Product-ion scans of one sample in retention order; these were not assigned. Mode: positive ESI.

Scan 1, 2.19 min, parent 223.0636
strong (>30%): 173.5224 209.0132
medium (5-30%): 50.1980 59.9360 60.6754 75.2436 92.5192 141.3036 146.8071 174.2337

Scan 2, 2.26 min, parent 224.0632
strong (>30%): 173.5247
medium (5-30%): 60.8440 77.2783 77.5253 91.0581 128.4173 155.9754 209.0132

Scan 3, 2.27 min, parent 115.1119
strong (>30%): 91.0582
medium (5-30%): 90.9483 95.0167 96.9960 108.9590
weak (<5%): 85.9540

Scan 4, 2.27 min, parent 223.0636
strong (>30%): 173.5232 209.0134
medium (5-30%): 51.5452 66.6392 74.2549 77.8123 101.7180 139.2558 195.5727 200.2082

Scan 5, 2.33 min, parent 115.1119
strong (>30%): 91.0582
medium (5-30%): 81.0009 90.9483 93.0373 95.0166 96.9957

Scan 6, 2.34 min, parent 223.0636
strong (>30%): 209.0130
medium (5-30%): 72.0152 95.0807 100.9361 115.0811 194.8318

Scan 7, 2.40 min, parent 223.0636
strong (>30%): 209.0133
medium (5-30%): 54.9337 60.8877 152.0125

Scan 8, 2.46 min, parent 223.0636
strong (>30%): 149.0244 175.1920 209.0126
medium (5-30%): 59.9158 114.0834 120.0429 210.0221

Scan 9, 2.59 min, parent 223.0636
strong (>30%): 91.0581 209.0131
medium (5-30%): 61.9727 124.1383

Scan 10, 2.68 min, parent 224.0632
strong (>30%): 75.9492 77.9215 78.1142 209.0134 219.8483

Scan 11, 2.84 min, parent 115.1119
strong (>30%): 91.0577
medium (5-30%): 81.0009 90.9485 95.0166 96.9959 108.9591
weak (<5%): 51.9371 75.1003 88.9502 93.0373

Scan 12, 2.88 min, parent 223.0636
strong (>30%): 65.0886 68.9506 78.8971 91.0583 128.1201 140.0592 142.1649 168.9955 192.9659

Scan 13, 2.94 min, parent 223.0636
strong (>30%): 91.0579 108.9221 120.0316 170.0809 170.1760

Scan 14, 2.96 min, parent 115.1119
strong (>30%): 91.0576
medium (5-30%): 81.0008 90.9485 93.0373 96.9959 108.9589
weak (<5%): 62.9215

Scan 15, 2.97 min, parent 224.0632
strong (>30%): 53.0092 71.0956 121.8607 132.9595 185.8834 209.0129

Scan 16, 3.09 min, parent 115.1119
strong (>30%): 91.0582
medium (5-30%): 81.0009 90.9485 92.0577 93.0373 96.9960 105.0737 108.9590
weak (<5%): 51.0588 70.0585

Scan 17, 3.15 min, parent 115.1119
strong (>30%): 91.0582
medium (5-30%): 50.9053 76.9201 81.0008 90.9483 93.0371 95.0168 96.9958 106.9669 108.9592

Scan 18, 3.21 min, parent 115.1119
strong (>30%): 91.0576
medium (5-30%): 81.0006 90.9456 90.9485 95.0164 96.9959 101.9998

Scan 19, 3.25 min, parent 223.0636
strong (>30%): 173.5229
medium (5-30%): 51.5607 79.7295 91.0581 102.2382 115.6212 161.0877 175.5774 195.9194

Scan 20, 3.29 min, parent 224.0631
strong (>30%): 209.0131
medium (5-30%): 76.9158 82.1163 90.0735 97.0244 120.0413 124.9946 149.0241 159.8346 211.2296

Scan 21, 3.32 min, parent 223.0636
strong (>30%): 75.9924 149.0247 194.8989 204.2218

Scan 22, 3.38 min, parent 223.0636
strong (>30%): 57.8881 91.0580 103.9626 117.1591

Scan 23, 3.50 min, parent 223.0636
strong (>30%): 173.5201
medium (5-30%): 55.5804 67.7442 78.4817 91.0581 99.2715 105.0317 173.4530 175.4898 201.5612

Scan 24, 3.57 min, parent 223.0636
strong (>30%): 173.5215
medium (5-30%): 52.8797 54.3050 54.6318 62.6455 70.1529 73.3888 94.7684 97.9209 158.1280

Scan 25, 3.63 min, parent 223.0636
strong (>30%): 79.1055 209.0126
medium (5-30%): 83.0725 96.9709 106.1013 193.9520

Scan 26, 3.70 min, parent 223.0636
strong (>30%): 60.9539 69.0912 209.0131 210.8396

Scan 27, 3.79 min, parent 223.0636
strong (>30%): 173.5217
medium (5-30%): 50.6922 60.1929 63.1361 77.8371 83.5005 84.5208 91.0579 127.5012 209.0130

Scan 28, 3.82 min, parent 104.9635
strong (>30%): 91.0576
medium (5-30%): 81.0011 90.9483 95.0168 95.0500 96.9960
weak (<5%): 93.0373 103.0548

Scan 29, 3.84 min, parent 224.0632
strong (>30%): 100.9242 109.8925 116.9420 162.9987 209.0135

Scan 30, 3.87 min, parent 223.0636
strong (>30%): 173.5187 173.5277
medium (5-30%): 58.3232 62.6180 65.2598 93.0964 122.4193 133.3948 209.0129

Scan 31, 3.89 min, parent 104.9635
strong (>30%): 91.0582
medium (5-30%): 81.0010 90.9485 93.0373 95.0166 95.0500 96.9960
weak (<5%): 79.0217 96.9927 103.0547

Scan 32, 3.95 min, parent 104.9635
strong (>30%): 91.0576
medium (5-30%): 81.0010 90.9485 93.0372 95.0167 95.0501 96.9961
weak (<5%): 103.0551

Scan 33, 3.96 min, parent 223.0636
strong (>30%): 74.9937 76.9682 130.0676 131.9877 163.0752 190.8215 209.0126

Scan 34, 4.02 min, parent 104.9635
strong (>30%): 91.0582
medium (5-30%): 79.0215 81.0006 90.9485 93.0373 95.0167 95.0500 96.9960
weak (<5%): 75.9083 95.0133

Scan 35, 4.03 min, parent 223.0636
strong (>30%): 173.5237
medium (5-30%): 50.7939 58.1588 65.8389 72.5122 75.3235 83.5813 106.7749 111.5944 209.0125

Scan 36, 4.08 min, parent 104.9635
strong (>30%): 91.0576
medium (5-30%): 81.0009 90.9485 95.0162 95.0501 96.9960
weak (<5%): 93.0373

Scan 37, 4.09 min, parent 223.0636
strong (>30%): 173.5252
medium (5-30%): 57.8425 59.9661 70.6994 77.4216 95.2645 105.2842 122.1754 137.6265 209.0134

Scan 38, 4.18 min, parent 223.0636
strong (>30%): 173.5195
medium (5-30%): 50.3347 88.4874 98.3325 135.8096 153.4776 168.2957 176.4106 182.2491 209.0135

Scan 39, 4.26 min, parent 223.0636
strong (>30%): 173.5211
medium (5-30%): 51.7534 53.7949 58.7486 60.5018 75.6340 75.7265 83.0632 117.1166 209.0131

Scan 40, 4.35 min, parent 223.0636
strong (>30%): 209.0135
medium (5-30%): 54.9969 91.9819 111.0138 182.1971 192.8206 213.1019

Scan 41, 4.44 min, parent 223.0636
strong (>30%): 71.0785 93.1036 106.9581 115.9824 149.0246 201.0165 209.0122

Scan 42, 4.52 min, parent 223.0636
strong (>30%): 173.5212
medium (5-30%): 54.1307 59.0677 64.2823 72.6820 84.7924 119.9511 128.7521 209.0127 220.3544

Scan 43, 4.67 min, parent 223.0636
strong (>30%): 173.5172 173.5262
medium (5-30%): 75.3657 77.8924 81.7821 93.6367 103.3369 138.1853 190.6325 209.0124

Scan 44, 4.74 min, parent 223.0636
strong (>30%): 69.9298 123.8873 136.8741 219.0975

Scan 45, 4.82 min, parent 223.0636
strong (>30%): 50.9538 58.0242 163.0026 195.0376

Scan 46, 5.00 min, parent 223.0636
strong (>30%): 173.5190 173.5279
medium (5-30%): 51.6586 57.1923 61.1479 72.2148 110.4678 140.8829 146.5317 176.5363

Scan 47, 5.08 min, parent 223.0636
strong (>30%): 57.0847 123.0080 149.0242 209.0131

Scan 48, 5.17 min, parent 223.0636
strong (>30%): 173.5220
medium (5-30%): 51.8188 59.1931 72.1519 91.7838 107.9215

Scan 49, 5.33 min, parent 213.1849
strong (>30%): 94.0296 124.0072 167.9970 186.0076
medium (5-30%): 84.9603 142.0187 149.9870 154.0361 204.0194
weak (<5%): 95.0327

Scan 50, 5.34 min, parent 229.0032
strong (>30%): 94.0296 138.9727 167.9969 186.0076
medium (5-30%): 84.9600 124.0081 140.9886 149.9871 156.9833 204.0194

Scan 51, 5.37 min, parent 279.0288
strong (>30%): 149.0236
medium (5-30%): 167.9982 186.0093 221.0511
weak (<5%): 116.9990 135.1702 149.9878 183.1517 222.9748

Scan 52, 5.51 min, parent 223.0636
strong (>30%): 173.5241
medium (5-30%): 51.8498 56.9172 72.1223 77.4911 82.6537 143.6818 149.0242 154.8460

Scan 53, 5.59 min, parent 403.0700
strong (>30%): 193.0174 211.0280 239.0230
medium (5-30%): 257.0335
weak (<5%): 84.9599 194.0209 202.1075 221.0122 225.0437 339.0551

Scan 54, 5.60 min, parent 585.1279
strong (>30%): 193.0174 211.0280 239.0229 257.0334 385.0598
medium (5-30%): 221.0122 339.0543 357.0648 367.0496 403.0735

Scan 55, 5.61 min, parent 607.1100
strong (>30%): 261.0046 379.0466 407.0421 425.0557
medium (5-30%): 80.9781 265.9853 279.0174 361.0387 397.0607 572.9513

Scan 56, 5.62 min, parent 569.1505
strong (>30%): 313.0926 341.0876
medium (5-30%): 195.0507 295.0847 314.0975 323.0768 331.1053 359.0977
weak (<5%): 342.0919 367.7587

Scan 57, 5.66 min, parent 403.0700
strong (>30%): 193.0174 211.0280 239.0229
medium (5-30%): 221.0130 257.0335
weak (<5%): 84.9605 194.0224 339.0572

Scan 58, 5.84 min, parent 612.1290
strong (>30%): 266.0339
medium (5-30%): 204.0335 222.0440 230.0126 248.0233 284.0444 421.0712 439.0820
weak (<5%): 267.0376 280.0499

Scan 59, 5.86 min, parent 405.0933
strong (>30%): 146.0611 206.0662 224.0788 335.1244 353.1377
medium (5-30%): 214.0491 232.0470 250.0577 361.1068 379.1165

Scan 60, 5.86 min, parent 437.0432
strong (>30%): 146.0602 220.0055 347.0482 349.0635
medium (5-30%): 206.0680 217.9903 335.1235 353.1375 365.0606 379.1138

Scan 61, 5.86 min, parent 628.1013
strong (>30%): 146.0603 349.0635 437.0435
medium (5-30%): 220.0056 347.0482 348.0550 365.0610 391.0407 409.0524
weak (<5%): 264.0201

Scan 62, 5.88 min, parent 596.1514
strong (>30%): 335.1242 353.1346 379.1142 405.0938 423.1041
medium (5-30%): 206.0676 232.0481 250.0576 299.9017 361.1062

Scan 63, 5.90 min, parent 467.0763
strong (>30%): 248.0254 266.0342 284.0464
medium (5-30%): 69.0321 69.0446 123.8778 204.0341 222.0449 442.7574 454.3631

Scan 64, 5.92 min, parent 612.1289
strong (>30%): 266.0341
medium (5-30%): 100.9265 248.0250 249.1417 249.2649 284.0462 295.8574 329.2793 368.0510 421.0743

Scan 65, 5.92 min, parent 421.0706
strong (>30%): 204.0350 222.0439 266.0337
medium (5-30%): 66.0268 144.1442 240.0562 248.0252 250.7605 284.0457 360.0798

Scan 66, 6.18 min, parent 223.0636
strong (>30%): 84.9604 154.9008 156.1873 156.8432

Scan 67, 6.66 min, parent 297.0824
strong (>30%): 125.1277 233.7686 254.2174 267.0007 283.0325

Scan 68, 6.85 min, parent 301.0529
strong (>30%): 301.0532
medium (5-30%): 283.0420 286.0797 287.0751
weak (<5%): 53.0297 104.9952 107.0395 202.9931 235.1224 288.8602

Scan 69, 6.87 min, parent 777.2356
strong (>30%): 267.0777 289.0597
medium (5-30%): 533.1357
weak (<5%): 268.0807 290.0631

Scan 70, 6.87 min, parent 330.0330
strong (>30%): 255.9968 270.0128 317.0252
medium (5-30%): 81.9613 260.9718 272.0302 285.0775 299.0165 301.0553 303.0881

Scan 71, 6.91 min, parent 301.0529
strong (>30%): 301.0531
medium (5-30%): 171.1080 237.0557 266.2197 269.9789 283.0450 286.0798 287.0753
weak (<5%): 189.7700

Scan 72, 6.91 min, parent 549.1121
strong (>30%): 549.1129
medium (5-30%): 249.0668 267.0795 323.0369 531.1075
weak (<5%): 61.0123 66.0643 305.0266 400.7132 496.7030

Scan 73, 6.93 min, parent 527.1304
strong (>30%): 301.0532 319.0637 527.1309
medium (5-30%): 283.0453
weak (<5%): 154.9200 302.0575 335.1059 407.8662 469.9601 509.1238

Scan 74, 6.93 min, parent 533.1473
strong (>30%): 267.0777 289.0596
medium (5-30%): 249.0688
weak (<5%): 137.9095 179.1756 210.0493 391.9135 408.2171 472.0368 478.7962

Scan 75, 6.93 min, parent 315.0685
strong (>30%): 301.0532
medium (5-30%): 283.0426
weak (<5%): 255.0670 302.0589 315.0713

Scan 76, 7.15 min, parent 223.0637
strong (>30%): 173.5229
medium (5-30%): 62.9008 65.2995 70.3616 74.1174 74.2371 115.8819 117.6686 154.5502

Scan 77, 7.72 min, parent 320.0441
strong (>30%): 218.0126 236.0232
medium (5-30%): 200.0035 224.0251 250.0407 254.0355
weak (<5%): 84.9604 108.9950 206.0139 209.9622

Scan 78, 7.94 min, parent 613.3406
strong (>30%): 613.3418
weak (<5%): 54.9980 60.8939 66.8820 251.2358 252.1100 326.9568 381.9943 466.4197 510.7181

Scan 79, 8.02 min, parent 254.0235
strong (>30%): 166.0077 211.0281
medium (5-30%): 84.9605 90.9482 91.0549 104.9642 149.0065 165.0010 229.0397
weak (<5%): 174.9039

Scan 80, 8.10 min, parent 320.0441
strong (>30%): 218.0125 236.0231
medium (5-30%): 200.0028 237.0275
weak (<5%): 71.9335 97.9402 106.9917 250.0399 254.0358 309.8088

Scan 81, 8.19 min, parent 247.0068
strong (>30%): 206.0679 224.0770
medium (5-30%): 73.0383 84.9602 158.9294 192.0116 202.8108 204.0121 220.0063 234.0628

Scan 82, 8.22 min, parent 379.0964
strong (>30%): 84.9600 250.0389
medium (5-30%): 102.9705 204.0333 222.0439 232.0283 240.0545 268.0494

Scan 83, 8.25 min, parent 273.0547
strong (>30%): 84.9605
medium (5-30%): 102.9708 222.0454 223.2806 237.8556 240.0558 267.2990

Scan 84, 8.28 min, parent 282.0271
strong (>30%): 84.9605 134.0976 194.0116
medium (5-30%): 56.0144 74.0959 118.0662 176.0012 211.1360 222.0455 235.0656

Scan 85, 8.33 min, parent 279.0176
strong (>30%): 84.9605 149.0235
medium (5-30%): 102.9712 209.0126 213.0086 227.0228 237.0090
weak (<5%): 98.9759 219.0594 227.0132

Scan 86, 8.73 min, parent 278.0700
strong (>30%): 84.9604
medium (5-30%): 102.9711 149.0244 236.0591 254.0717
weak (<5%): 80.9485 108.0835 109.9323 208.8846 218.0494

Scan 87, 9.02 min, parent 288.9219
strong (>30%): 84.9605 90.9769 206.0489 260.0594
medium (5-30%): 102.9712 188.0397 250.0411
weak (<5%): 177.1982 188.0817 246.7213

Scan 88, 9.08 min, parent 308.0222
strong (>30%): 130.0655 208.0067
medium (5-30%): 196.0078 205.9927 206.0027 207.0156 222.0235
weak (<5%): 206.0856 223.8062 272.1343

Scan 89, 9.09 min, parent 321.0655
strong (>30%): 84.9599 205.0187 260.0595
medium (5-30%): 188.0383 206.0490 250.0387 251.0443 261.0632 278.0727 288.0544

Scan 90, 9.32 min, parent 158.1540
strong (>30%): 84.9604
medium (5-30%): 102.0922 102.9705

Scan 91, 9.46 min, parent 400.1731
strong (>30%): 67.9169 167.8937 185.8512 282.8884 283.8054 310.1081

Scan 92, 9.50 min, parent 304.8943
strong (>30%): 90.9774 91.0550 158.0841
medium (5-30%): 67.9551

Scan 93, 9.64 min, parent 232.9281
strong (>30%): 84.9604
medium (5-30%): 82.0867 105.1340 133.0737

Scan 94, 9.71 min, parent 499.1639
strong (>30%): 90.9777 143.0031 158.9659 161.0139 185.0141 251.0593 259.0672 277.0753 453.1595 471.1742

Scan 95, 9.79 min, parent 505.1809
strong (>30%): 437.1935
medium (5-30%): 86.9649 90.9773 92.8713 97.0803 110.1055 178.1109 220.9362 270.2745 328.3204

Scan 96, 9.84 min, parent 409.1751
strong (>30%): 90.9774 409.1751
medium (5-30%): 75.0186 76.8708 80.9485 129.1551 133.9568 134.9493 214.9188 226.0589

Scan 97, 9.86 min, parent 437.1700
strong (>30%): 173.5257 303.1207
medium (5-30%): 90.9772 173.5166

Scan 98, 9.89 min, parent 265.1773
strong (>30%): 84.9604 265.1799
medium (5-30%): 97.8649 100.0532 122.1056 145.1897 184.7991 249.9141 250.1577

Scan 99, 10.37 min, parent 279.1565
strong (>30%): 149.0235 219.0571
medium (5-30%): 80.9486 84.9599 158.9292 176.9390 186.9240 201.0480 204.9339 232.9300

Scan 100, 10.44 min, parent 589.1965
strong (>30%): 589.1967
medium (5-30%): 90.9774
weak (<5%): 150.1288 156.8303 177.8665 220.9369 303.0035 354.1062 377.8122 440.9733

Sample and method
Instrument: Thermo Fusion
This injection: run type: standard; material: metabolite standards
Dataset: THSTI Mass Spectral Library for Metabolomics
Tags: metabolomics, standards
